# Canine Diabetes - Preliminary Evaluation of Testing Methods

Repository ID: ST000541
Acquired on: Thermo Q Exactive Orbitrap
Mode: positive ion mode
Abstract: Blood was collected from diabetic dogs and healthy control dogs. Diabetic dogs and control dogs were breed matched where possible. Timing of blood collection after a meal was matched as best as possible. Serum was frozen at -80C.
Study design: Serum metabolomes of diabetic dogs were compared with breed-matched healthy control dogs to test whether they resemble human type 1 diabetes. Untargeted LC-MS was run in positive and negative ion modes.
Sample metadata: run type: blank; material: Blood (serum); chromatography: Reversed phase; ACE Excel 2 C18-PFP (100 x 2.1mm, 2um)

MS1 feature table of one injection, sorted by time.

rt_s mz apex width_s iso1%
516 95.044 2.3e5 8 -
516 295.114 1.1e5 2 15
516 313.161 1.2e5 3 -
516 90.009 9.5e4 14 -
517 82.022 6.3e5 1 -
517 102.007 2.8e5 10 -
517 83.517 2.2e5 2 -
517 90.507 2.0e5 6 -
517 214.115 1.0e5 2 42
517 77.998 1.5e5 3 -
517 138.055 2.5e5 2 -
517 146.499 1.1e5 24 -
518 120.044 2.4e5 2 -
518 79.018 3.2e5 1 -
518 73.532 1.3e5 2 -
518 88.076 2.9e5 7 -
518 363.237 2.4e5 2 21
518 221.609 1.8e5 2 -
519 99.014 2.6e5 6 -
519 83.517 2.2e5 5 -
519 82.022 6.8e5 5 -
519 271.114 4.0e5 2 13
520 102.062 2.2e5 2 -
520 88.509 9.4e4 3 -
520 79.018 3.1e5 3 -
520 90.507 2.2e5 1 -
521 230.091 1.3e5 2 -
521 139.052 7.6e5 2 -
521 164.558 3.4e5 2 14
521 90.507 2.3e5 3 -
521 329.156 2.0e5 2 19
521 77.999 1.5e5 19 -
521 153.050 1.1e5 1 -
522 73.532 1.4e5 6 -
522 283.114 1.8e5 2 -
523 102.006 2.7e5 3 -
523 95.044 2.5e5 7 -
523 82.019 1.0e5 2 -
523 221.609 3.7e5 2 31
523 79.018 3.1e5 2 -
523 201.096 1.4e5 3 25
523 385.219 9.8e4 2 -
523 363.237 7.0e5 3 19
524 99.014 2.3e5 5 -
524 241.104 1.2e5 2 -
524 285.130 9.5e4 3 -
524 82.022 5.8e5 1 -
524 169.086 3.5e5 3 11
524 90.507 2.0e5 2 -
524 109.065 1.4e5 3 -
525 238.114 1.0e5 2 -
525 167.557 1.1e5 4 -
526 88.076 2.9e5 7 -
526 111.080 3.1e5 3 8
526 171.101 4.4e5 3 11
526 208.190 3.1e5 4 13
526 153.091 2.5e5 3 -
526 130.562 2.5e5 3 -
526 130.086 2.0e5 4 -
526 125.096 1.9e5 5 -
526 146.054 1.1e5 3 -
526 121.557 2.5e5 3 -
526 83.517 2.3e5 1 -
526 127.111 1.8e5 60 -
526 188.128 1.6e5 2 -
526 247.085 1.2e5 3 -
526 88.509 1.1e5 6 -
527 82.022 6.0e5 3 -
527 89.060 4.1e5 3 -
527 142.122 2.2e5 3 -
527 73.532 1.3e5 3 -
527 155.504 1.0e5 63 -
527 101.096 9.4e4 3 -
527 79.018 3.3e5 4 -
527 208.096 2.3e5 2 6
527 217.133 1.1e5 3 -
527 90.507 2.2e5 1 -
527 142.572 1.4e5 3 -
527 102.007 2.8e5 4 -
527 99.014 2.2e5 2 -
528 83.517 2.1e5 2 -
528 185.023 4.6e5 186 -
528 140.054 1.5e5 17 -
529 88.509 1.1e5 4 -
529 90.548 9.2e4 25 -
529 99.014 2.4e5 4 -
529 102.007 2.8e5 1 -
529 183.101 1.4e5 4 -
530 82.022 6.0e5 4 -
530 329.156 2.4e5 2 15
530 95.044 2.5e5 7 -
530 313.161 1.2e5 3 -
531 73.532 1.3e5 1 -
531 197.115 1.3e5 5 -
531 182.190 1.3e5 3 -
531 285.130 1.2e5 3 -
531 163.045 1.1e5 141 -
531 102.141 9.6e4 2 -
531 83.517 2.4e5 5 -
532 251.125 2.0e5 5 16
532 202.143 1.2e5 2 -
532 211.132 1.1e5 4 -
532 79.018 2.6e5 3 -
532 82.537 4.0e5 43 -
532 95.044 2.4e5 2 -
532 73.532 1.3e5 1 -
532 179.063 3.8e5 3 12
533 82.022 5.9e5 2 -
533 220.115 1.9e5 2 29
533 73.532 1.3e5 1 -
533 95.044 2.3e5 6 -
533 245.138 2.9e5 2 12
533 171.564 1.8e5 2 -
534 73.532 1.2e5 2 -
534 91.504 9.9e4 9 -
535 99.014 2.2e5 4 -
535 217.106 6.5e5 3 12
535 83.517 2.2e5 1 -
535 234.133 2.0e5 2 -
535 341.156 1.0e5 2 -
535 90.507 2.4e5 8 -
535 169.057 1.5e5 2 -
535 201.095 9.8e4 2 -
536 271.114 4.8e5 2 13
536 345.226 1.1e5 2 -
536 221.609 9.4e4 3 -
536 363.236 2.1e5 2 22
536 253.177 2.3e5 2 15
536 213.184 1.5e5 2 -
536 195.174 1.3e5 2 -
536 177.163 9.7e4 2 -
537 90.507 2.2e5 1 -
537 73.532 1.6e5 3 -
537 102.007 3.0e5 6 -
537 331.208 2.7e5 4 -
537 309.226 2.6e5 5 18
537 326.253 1.0e5 4 -
537 83.517 2.4e5 1 -
537 365.120 1.8e5 2 24
537 102.141 1.1e5 2 -
538 285.130 1.4e5 3 -
538 102.061 3.2e5 20 -
538 99.014 2.7e5 21 -
538 83.517 2.4e5 6 -
538 88.076 3.0e5 8 -
538 153.054 3.2e5 9 -
538 129.127 1.7e5 6 -
539 82.022 6.2e5 6 -
539 237.086 1.1e5 2 -
539 91.504 1.0e5 2 -
540 168.016 3.5e5 227 -
540 79.018 2.6e5 5 -
540 88.076 3.1e5 4 -
540 363.236 2.8e5 4 23
540 90.507 2.1e5 1 -
540 201.095 1.2e5 2 22
541 221.609 4.6e5 2 22
541 345.226 3.7e5 2 19
541 88.509 1.1e5 16 -
541 82.022 6.5e5 3 -
541 207.159 5.1e5 2 11
541 224.185 2.5e5 2 6
542 229.140 3.7e5 2 12
542 90.507 2.4e5 1 -
542 73.532 1.5e5 4 -
542 90.009 1.0e5 19 -
543 329.156 2.2e5 2 19
543 77.998 1.4e5 5 -
543 73.532 1.3e5 3 -
543 380.263 1.9e5 2 16
544 88.076 2.9e5 3 -
544 90.507 2.3e5 2 -
544 79.018 2.6e5 4 -
544 83.517 2.7e5 2 -
544 77.998 1.5e5 1 -
545 82.022 6.2e5 4 -
545 183.101 1.4e5 5 13
546 363.237 1.7e5 2 21
547 79.018 2.6e5 1 -
547 77.999 1.4e5 16 -
547 90.507 2.4e5 4 -
547 82.022 6.1e5 3 -
547 95.044 2.6e5 10 -
548 277.104 1.1e5 4 -
548 91.504 1.1e5 9 -
549 329.156 2.4e5 2 17
549 90.507 2.4e5 1 -
549 186.018 1.8e5 88 -
549 193.973 1.7e5 87 -
549 83.517 2.3e5 3 -
549 88.509 1.0e5 5 -
550 183.138 1.4e5 7 -
550 73.532 1.3e5 1 -
550 91.504 1.1e5 2 -
550 223.130 1.3e5 6 -
550 102.060 3.1e5 1 -
550 177.127 2.3e5 3 16
550 269.136 1.2e5 10 -
551 102.006 3.1e5 12 -
551 90.507 2.3e5 3 -
552 321.144 7.0e5 2 20
552 199.131 1.7e5 3 -
552 177.148 9.4e4 3 -
552 102.141 1.2e5 4 -
552 208.130 1.6e5 10 -
552 73.532 1.5e5 3 -
552 101.925 1.1e5 5 -
553 219.137 1.1e5 2 -
553 88.509 9.4e4 2 -
553 186.149 1.1e5 10 -
553 91.504 1.0e5 3 -
553 189.112 4.2e5 2 11
554 171.101 7.0e5 3 -
554 175.573 4.9e5 2 15
554 268.085 1.4e5 2 -
554 143.551 9.8e4 2 -
554 134.546 1.0e5 2 -
554 82.022 6.3e5 3 -
554 102.006 3.4e5 3 -
554 95.044 2.8e5 10 -
554 102.008 2.2e5 2 -
554 73.532 1.4e5 2 -
554 293.076 1.0e5 2 -
555 88.076 3.0e5 10 -
556 82.022 6.3e5 2 -
556 90.507 2.5e5 4 -
557 109.101 1.4e5 6 -
557 147.062 1.3e5 2 -
557 274.164 1.4e5 3 -
558 82.022 5.8e5 1 -
558 279.120 2.8e5 4 15
558 83.517 2.2e5 2 -
558 88.076 2.8e5 12 -
558 83.517 2.4e5 1 -
559 90.507 2.7e5 3 -
559 79.018 2.3e5 7 -
559 106.029 1.9e5 131 -
559 193.131 1.3e5 2 -
559 205.060 1.3e5 2 -
559 88.509 1.0e5 7 -
560 73.532 1.4e5 4 -
560 82.022 6.3e5 3 -
560 111.537 5.4e5 149 -
560 102.061 3.1e5 43 -
560 83.517 2.4e5 2 -
560 104.532 1.9e5 80 -
561 156.067 3.2e5 3 15
561 236.185 2.3e5 3 -
561 131.106 4.7e5 4 11
561 73.065 2.1e5 3 -
561 82.022 6.2e5 2 -
561 214.113 4.1e5 3 -
561 170.046 3.5e5 2 15
561 149.533 2.3e5 2 -
562 159.065 2.1e5 2 -
562 241.067 1.0e5 2 -
562 99.014 2.4e5 11 -
562 79.018 2.3e5 2 -
562 83.517 2.2e5 1 -
562 201.112 1.1e5 4 -
563 91.504 1.1e5 2 -
563 74.060 3.2e5 129 -
564 82.022 5.7e5 1 -
564 251.125 2.0e5 3 13
564 251.161 2.2e5 2 -
564 79.018 2.2e5 1 -
564 211.169 1.1e5 3 -
566 95.044 2.5e5 3 -
566 82.022 6.4e5 1 -
566 79.018 2.3e5 2 -
566 267.120 2.5e5 3 13
567 83.517 2.4e5 3 -
567 367.268 1.2e5 5 -
567 90.507 3.2e5 8 -
567 84.064 3.2e5 10 -
567 389.250 1.5e5 5 26
567 88.509 1.1e5 7 -
567 77.998 1.3e5 9 -
567 238.141 1.0e5 2 -
567 216.159 3.4e5 2 11
567 99.014 2.3e5 6 -
567 198.148 2.0e5 2 14
568 384.294 1.7e5 5 19
568 345.226 4.0e5 2 22
568 212.603 1.8e5 4 -
568 73.532 1.3e5 2 -
569 367.208 1.6e5 4 -
569 91.504 1.1e5 4 -
569 239.125 2.9e5 4 15
569 155.059 1.0e5 6 -
569 82.537 3.6e5 8 -
569 79.018 1.9e5 1 -
570 102.007 3.0e5 2 -
570 73.532 1.3e5 1 -
570 327.216 2.8e5 3 22
571 79.018 2.3e5 1 -
571 82.022 6.1e5 3 -
571 221.091 3.9e5 2 14
571 83.517 2.1e5 2 -
571 91.504 1.1e5 2 -
571 102.007 3.2e5 2 -
571 130.159 1.1e5 3 -
572 84.064 2.9e5 6 -
572 88.509 1.0e5 9 -
573 82.022 5.8e5 1 -
573 218.211 3.4e5 2 15
573 91.504 1.2e5 2 -
573 99.014 2.6e5 28 -
573 77.998 1.3e5 5 -
573 82.022 5.8e5 1 -
573 79.018 2.2e5 3 -
573 73.532 1.6e5 5 -
574 82.022 6.1e5 1 -
575 82.537 3.2e5 7 -
575 90.507 3.2e5 4 -
576 102.006 3.0e5 4 -
576 90.009 1.1e5 15 -
576 73.532 1.6e5 4 -
576 95.044 2.6e5 7 -
576 91.504 1.1e5 1 -
577 90.507 3.1e5 2 -
577 79.018 2.2e5 4 -
577 295.151 1.5e5 3 -
578 214.122 1.1e5 3 -
578 82.019 1.1e5 1 -
578 176.106 1.1e5 3 -
578 91.504 1.4e5 1 -
578 345.226 2.4e5 2 19
578 171.005 1.5e5 89 -
578 77.998 1.3e5 8 -
578 367.208 1.4e5 2 19
579 82.022 5.9e5 5 -
579 161.096 1.2e5 3 -
579 82.019 1.3e5 2 -
579 82.537 3.3e5 9 -
580 123.045 9.9e4 4 -
580 102.006 3.1e5 2 -
580 246.133 1.4e5 2 -
580 83.517 2.7e5 8 -
580 251.088 1.2e5 2 -
580 91.504 1.1e5 1 -
581 73.532 1.6e5 4 -
581 83.517 2.2e5 1 -
582 295.151 3.9e5 2 15
582 84.064 2.8e5 6 -
582 250.200 1.0e5 3 -
582 167.575 9.7e4 18 -
582 233.174 3.0e5 3 -
582 255.156 2.6e5 4 18
582 91.504 1.3e5 2 -
583 79.018 2.2e5 2 -
583 253.141 9.3e4 3 -
583 147.062 2.5e5 15 -
583 325.161 1.1e5 3 -
584 90.507 3.8e5 7 -
584 109.042 2.7e5 214 -
584 79.018 2.1e5 2 -
584 213.982 1.0e5 3 -
584 88.509 9.8e4 5 -
584 103.031 5.0e5 141 -
584 83.517 2.2e5 3 -
584 89.008 1.3e5 36 -
584 90.008 9.3e4 6 -
584 102.006 2.8e5 4 -
585 82.022 6.3e5 4 -
585 95.044 2.9e5 9 -
585 88.509 1.1e5 6 -
585 73.532 1.4e5 1 -
586 90.507 3.1e5 1 -
586 149.059 1.7e5 3 -
586 211.096 1.7e5 2 -
586 135.080 1.2e5 3 -
586 83.517 2.4e5 3 -
586 141.127 1.8e5 12 -
586 74.060 3.8e5 24 -
587 79.018 2.0e5 4 -
588 102.006 3.0e5 2 -
588 123.045 1.1e5 2 -
588 91.504 1.3e5 1 -
588 82.537 3.4e5 14 -
589 82.022 6.1e5 4 -
589 90.507 3.6e5 3 -
589 295.151 2.0e5 3 17
589 82.019 1.2e5 4 -
590 84.064 3.3e5 8 -
590 173.117 1.2e5 4 -
590 91.504 1.5e5 2 -
590 73.532 1.4e5 3 -
590 77.998 1.3e5 16 -
591 83.517 2.1e5 3 -
591 162.067 4.0e5 2 15
591 203.127 1.7e5 2 -
591 103.532 1.2e5 46 -
591 123.045 9.6e4 2 -
591 82.022 6.4e5 7 -
591 102.007 3.3e5 4 -
591 73.532 1.5e5 2 -
591 182.580 1.1e5 1 -
591 88.509 1.1e5 6 -
592 171.137 1.9e5 3 -
